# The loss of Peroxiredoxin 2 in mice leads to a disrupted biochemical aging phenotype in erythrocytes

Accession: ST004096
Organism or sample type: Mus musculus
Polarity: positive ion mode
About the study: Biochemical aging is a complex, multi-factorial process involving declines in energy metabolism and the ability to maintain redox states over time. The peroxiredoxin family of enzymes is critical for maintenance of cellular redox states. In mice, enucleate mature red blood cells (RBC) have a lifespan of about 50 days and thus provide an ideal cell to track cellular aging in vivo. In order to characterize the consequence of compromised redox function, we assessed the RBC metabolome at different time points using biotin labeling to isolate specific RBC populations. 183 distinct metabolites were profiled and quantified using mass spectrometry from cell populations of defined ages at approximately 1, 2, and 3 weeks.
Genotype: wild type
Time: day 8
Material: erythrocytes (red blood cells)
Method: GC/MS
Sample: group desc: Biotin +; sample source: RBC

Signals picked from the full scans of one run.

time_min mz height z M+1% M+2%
12.57 96.0 1.0e5 - - -
12.57 203.5 9.6e4 - - -
12.57 211.2 8.8e4 - - -
12.57 148.2 8.7e4 - - -
12.57 83.3 8.3e4 - - -
12.57 193.1 6.9e4 - - -
12.57 103.1 6.0e4 - - -
12.58 208.1 2.0e5 - - -
12.58 315.1 6.6e4 - - -
12.58 132.4 5.8e4 - - -
12.58 72.3 1.7e5 - - -
12.59 91.1 2.3e5 - - -
12.59 93.1 2.0e5 - - -
12.59 55.1 1.9e5 - - -
12.59 67.0 1.8e5 - - -
12.59 131.1 1.8e5 - - -
12.59 133.2 1.6e5 - - -
12.59 78.1 1.5e5 - - -
12.59 117.2 1.2e5 - - -
12.59 105.2 1.2e5 - - -
12.59 106.2 1.1e5 - - -
12.59 95.0 1.1e5 - - -
12.59 94.2 1.0e5 - - -
12.59 69.1 1.0e5 - - -
12.59 92.1 9.0e4 - - -
12.59 57.1 8.9e4 - - -
12.59 96.3 8.5e4 - - -
12.59 135.1 6.7e4 - - -
12.59 116.1 6.4e4 - - -
12.59 150.2 6.2e4 - - -
12.59 107.1 5.8e4 - - -
12.59 80.1 2.1e5 - - -
12.59 116.9 1.8e5 - - -
12.59 119.1 1.3e5 - - -
12.59 81.2 1.2e5 - - -
12.59 120.1 8.5e4 - - -
12.59 56.2 7.2e4 - - -
12.59 145.3 6.2e4 - - -
12.60 192.1 5.9e4 - - -
12.61 205.2 8.8e4 - - -
12.62 258.3 1.6e5 - - -
12.65 56.1 6.5e4 - - -
12.65 146.7 1.0e5 - - -
12.65 149.0 7.2e4 - - -
12.65 79.0 7.0e4 - - -
12.66 129.1 6.2e4 - - -
12.66 72.1 7.0e4 - - -
12.66 80.9 5.9e4 - - -
12.68 133.0 9.1e4 - - -
12.68 341.2 9.7e4 - - -
12.68 221.1 7.2e4 - - -
12.68 300.2 5.9e4 - - -
12.69 282.3 6.3e4 - - -
12.70 92.5 6.3e4 - - -
12.71 206.5 1.4e5 - - -
12.71 318.4 8.7e4 - - -
12.71 74.1 1.2e5 - - -
12.72 205.9 6.1e4 - - -
12.73 211.2 6.0e4 - - -
12.73 67.2 5.9e4 - - -
12.73 281.1 1.2e5 - - -
12.73 96.2 1.1e5 - - -
12.73 91.3 6.6e4 - - -
12.75 146.1 6.4e4 - - -
12.75 133.2 1.0e5 - - -
12.77 341.2 9.9e4 - - -
12.78 193.2 6.8e4 - - -
12.79 208.2 1.8e5 - - -
12.79 221.1 7.6e4 - - -
12.80 133.1 1.3e5 - - -
12.80 77.0 1.1e5 - - -
12.80 55.1 7.2e4 - - -
12.80 93.0 6.4e4 - - -
12.80 117.2 6.8e4 - - -
12.81 205.9 8.7e4 - - -
12.82 96.2 6.7e4 - - -
12.82 56.2 6.3e4 - - -
12.82 191.5 6.5e4 - - -
12.83 148.0 9.0e4 - - -
12.85 245.2 9.1e4 - - -
12.85 341.1 8.1e4 - - -
12.85 204.2 7.0e4 - - -
12.87 66.2 5.9e4 - - -
12.88 191.2 8.3e4 - - -
12.88 281.2 1.4e5 - - -
12.88 96.3 8.2e4 - - -
12.89 72.1 7.5e4 - - -
12.89 193.0 6.0e4 - - -
12.90 149.1 8.1e4 - - -
12.90 145.2 5.9e4 - - -
12.90 221.3 6.8e4 - - -
12.90 128.9 7.0e4 - - -
12.91 190.8 8.3e4 - - -
12.91 282.2 5.9e4 - - -
12.92 146.4 6.1e4 - - -
12.92 149.3 6.8e4 - - -
12.94 206.1 8.4e4 - - -
12.95 91.1 6.1e4 - - -
12.96 299.2 1.8e5 1 25 14
12.96 72.4 8.8e4 - - -
12.97 133.0 1.3e5 - - -
12.97 96.2 9.0e4 - - -
12.97 267.1 6.5e4 - - -
12.97 69.1 6.1e4 - - -
12.97 204.2 5.8e4 - - -
12.98 76.1 7.2e4 - - -
12.98 156.2 6.3e4 - - -
12.98 117.1 7.1e4 - - -
12.98 145.7 5.9e4 - - -
12.99 206.5 1.5e5 - - -
12.99 205.1 5.9e4 - - -
12.99 91.1 6.2e4 - - -
13.00 149.0 6.6e4 - - -
13.00 146.7 1.4e5 - - -
13.00 57.2 7.6e4 - - -
13.01 280.7 8.2e4 - - -
13.01 355.1 6.6e4 - - -
13.01 96.9 6.5e4 - - -
13.01 55.1 5.9e4 - - -
13.02 193.1 9.3e4 - - -
13.02 341.1 8.4e4 - - -
13.02 92.6 6.9e4 - - -
13.03 311.4 7.6e4 - - -
13.03 191.2 1.4e5 - - -
13.04 267.0 6.5e4 1 26 -
13.04 132.4 8.7e4 - - -
13.05 283.1 5.8e4 - - -
13.06 104.0 2.3e5 - - -
13.06 119.0 1.5e5 - - -
13.06 56.1 1.4e5 - - -
13.06 117.1 1.1e5 - - -
13.06 85.2 1.0e5 - - -
13.06 131.2 9.7e4 - - -
13.06 84.3 9.4e4 - - -
13.06 79.3 6.5e4 - - -
13.06 82.2 6.2e4 - - -
13.06 131.9 6.2e4 - - -
13.06 81.1 6.2e4 - - -
13.06 328.7 5.9e4 - - -
13.06 97.1 5.8e4 - - -
13.07 90.5 2.5e5 - - -
13.07 105.2 2.5e5 - - -
13.07 69.1 2.3e5 - - -
13.07 78.2 1.7e5 - - -
13.07 77.0 1.5e5 - - -
13.07 79.0 1.3e5 - - -
13.07 329.5 1.2e5 - - -
13.07 134.3 1.2e5 - - -
13.07 65.2 1.1e5 - - -
13.07 70.2 9.2e4 - - -
13.07 83.1 9.0e4 - - -
13.07 148.2 8.9e4 - - -
13.07 103.1 8.3e4 - - -
13.07 118.2 8.3e4 - - -
13.07 106.1 7.5e4 - - -
13.07 72.3 6.4e4 - - -
13.07 67.1 6.2e4 - - -
13.07 205.5 6.8e4 - - -
13.08 221.2 7.7e4 - - -
13.09 372.2 1.3e5 - - -
13.10 208.1 1.9e5 - - -
13.10 148.8 1.3e5 - - -
13.10 206.1 9.1e4 - - -
13.11 148.0 1.6e5 - - -
13.11 167.2 1.1e5 - - -
13.11 71.2 1.1e5 - - -
13.11 300.3 6.0e4 - - -
13.12 96.1 8.9e4 - - -
13.12 72.2 1.1e5 - - -
13.13 205.2 6.3e4 - - -
13.13 280.5 6.1e4 - - -
13.14 93.2 8.2e4 - - -
13.15 133.1 9.2e4 - - -
13.15 265.3 6.0e4 - - -
13.16 341.4 8.6e4 - - -
13.16 282.2 9.8e4 - - -
13.16 95.0 6.5e4 - - -
13.16 76.4 6.3e4 - - -
13.16 80.1 6.1e4 - - -
13.16 145.3 5.8e4 - - -
13.17 79.1 1.3e5 - - -
13.17 298.8 1.2e5 - - -
13.17 91.3 8.1e4 - - -
13.17 193.2 7.1e4 - - -
13.17 221.1 6.9e4 - - -
13.18 129.1 8.5e4 - - -
13.19 280.8 1.3e5 - - -
13.19 93.1 9.7e4 - - -
13.19 131.0 6.6e4 - - -
13.19 67.1 6.1e4 - - -
13.19 92.2 6.8e4 - - -
13.19 66.0 6.8e4 - - -
13.19 312.5 5.8e4 - - -
13.20 117.1 6.9e4 - - -
13.21 55.2 1.1e5 - - -
13.21 145.2 6.8e4 - - -
13.21 71.1 5.9e4 - - -
13.22 267.0 7.7e4 - - -
13.22 283.0 7.6e4 - - -
13.22 312.4 8.6e4 - - -
